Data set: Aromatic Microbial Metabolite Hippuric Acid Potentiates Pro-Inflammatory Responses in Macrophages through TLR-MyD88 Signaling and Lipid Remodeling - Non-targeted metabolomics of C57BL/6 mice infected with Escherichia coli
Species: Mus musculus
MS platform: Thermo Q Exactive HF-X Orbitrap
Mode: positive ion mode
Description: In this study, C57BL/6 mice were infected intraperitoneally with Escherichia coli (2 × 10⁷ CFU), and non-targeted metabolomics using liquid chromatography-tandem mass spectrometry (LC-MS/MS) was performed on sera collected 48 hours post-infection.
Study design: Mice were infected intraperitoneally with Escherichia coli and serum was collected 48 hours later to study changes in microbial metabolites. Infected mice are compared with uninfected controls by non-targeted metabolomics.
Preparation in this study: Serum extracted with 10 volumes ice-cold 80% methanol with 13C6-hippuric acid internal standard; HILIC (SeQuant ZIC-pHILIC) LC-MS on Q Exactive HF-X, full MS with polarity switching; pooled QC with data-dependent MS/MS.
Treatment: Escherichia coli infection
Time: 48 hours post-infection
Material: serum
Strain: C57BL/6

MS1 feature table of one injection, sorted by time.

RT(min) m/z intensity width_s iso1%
7.77 148.0431 1.8e6 15 -
7.77 90.0917 1.4e6 25 -
7.77 225.1321 6.1e5 75 -
7.77 256.1661 5.6e5 24 -
7.77 149.0602 5.2e5 27 -
7.77 59.0732 3.7e5 9 -
7.77 64.1023 3.4e5 12 -
7.77 60.0811 3.2e5 12 -
7.79 58.0653 1.6e6 13 -
7.79 160.1294 1.0e6 7 -
7.79 161.1309 5.6e5 17 -
7.81 145.1000 3.7e6 4 -
7.81 162.1198 1.6e6 15 -
7.81 162.1256 8.3e5 12 -
7.81 275.1356 5.5e5 9 -
7.81 191.1113 4.7e5 55 -
7.81 155.0708 3.6e5 14 -
7.81 123.0407 2.9e5 8 -
7.83 247.0584 1.8e6 8 -
7.83 98.9845 5.8e5 17 -
7.83 182.1015 4.5e5 9 -
7.85 91.0546 6.7e6 10 8
7.85 174.0854 5.2e6 11 -
7.85 161.0926 3.1e6 10 -
7.85 195.1233 3.0e6 18 -
7.85 130.0679 2.5e6 7 -
7.85 194.1181 2.1e6 68 -
7.85 214.1007 1.7e6 4 -
7.85 118.0655 1.5e6 11 -
7.85 121.0652 1.5e6 10 -
7.85 418.1578 1.3e6 12 -
7.85 150.0272 9.1e5 51 -
7.85 137.0602 7.0e5 17 -
7.85 144.0967 5.7e5 8 -
7.85 109.0652 5.5e5 10 -
7.85 128.0710 5.2e5 47 -
7.85 223.1083 5.1e5 10 -
7.85 260.0590 4.7e5 12 -
7.85 87.0444 4.0e5 13 -
7.85 269.0403 3.8e5 10 -
7.85 403.1970 3.4e5 8 -
7.87 122.0816 6.9e6 18 -
7.87 363.1558 1.7e6 8 22
7.87 204.0638 1.6e6 8 -
7.87 393.1697 1.3e6 12 28
7.87 373.1832 9.6e5 7 -
7.87 98.0781 7.0e5 9 -
7.87 338.3423 5.8e5 28 -
7.87 101.0696 4.6e5 12 -
7.87 142.1173 4.0e5 37 -
7.87 226.1080 3.5e5 23 -
7.87 226.0457 2.9e5 10 -
7.89 145.1001 6.8e6 9 -
7.89 191.1056 2.8e6 10 -
7.89 127.0764 1.2e6 11 -
7.89 156.0747 1.1e6 9 -
7.89 160.1370 8.8e5 8 -
7.89 101.0601 5.9e5 21 -
7.89 212.0705 4.9e5 35 -
7.89 160.1393 4.2e5 8 -
7.89 246.1343 3.4e5 8 -
7.89 330.1704 3.3e5 21 -
7.89 194.1029 2.8e5 15 -
7.89 87.0556 2.7e5 14 -
7.90 147.0445 6.5e6 5 -
7.90 114.0918 4.9e6 38 -
7.90 88.0760 4.2e6 19 -
7.90 276.1448 3.9e6 9 14
7.90 95.0495 3.3e6 10 -
7.90 173.0814 1.1e6 51 -
7.90 183.0789 7.8e5 10 -
7.90 276.1964 7.1e5 43 -
7.90 215.0947 7.0e5 19 -
7.90 182.0749 6.3e5 8 -
7.90 103.0546 5.3e5 10 -
7.90 142.0503 4.1e5 11 -
7.90 134.0816 3.8e5 15 -
7.90 154.0503 3.7e5 14 -
7.90 238.0926 3.4e5 11 -
7.90 107.0495 3.3e5 24 -
7.90 212.0789 3.3e5 11 -
7.90 129.0919 3.3e5 8 -
7.90 378.9062 2.9e5 9 -
7.92 224.1287 4.9e6 82 -
7.92 260.0746 7.6e5 15 -
7.92 357.2138 4.2e5 12 -
7.94 256.0821 1.3e6 10 14
7.94 124.0398 9.0e5 9 -
7.94 220.0822 8.9e5 16 -
7.94 188.0358 6.4e5 10 -
7.94 203.1032 3.1e5 7 -
7.94 400.2449 3.1e5 9 -
7.94 103.0870 2.9e5 29 -
7.96 190.1079 4.2e6 70 -
7.96 181.0338 2.4e6 11 -
7.96 149.0271 1.4e6 8 -
7.96 274.1113 1.3e6 9 16
7.96 172.0675 7.8e5 9 -
7.96 156.0752 6.3e5 9 -
7.96 104.0740 4.7e5 7 -
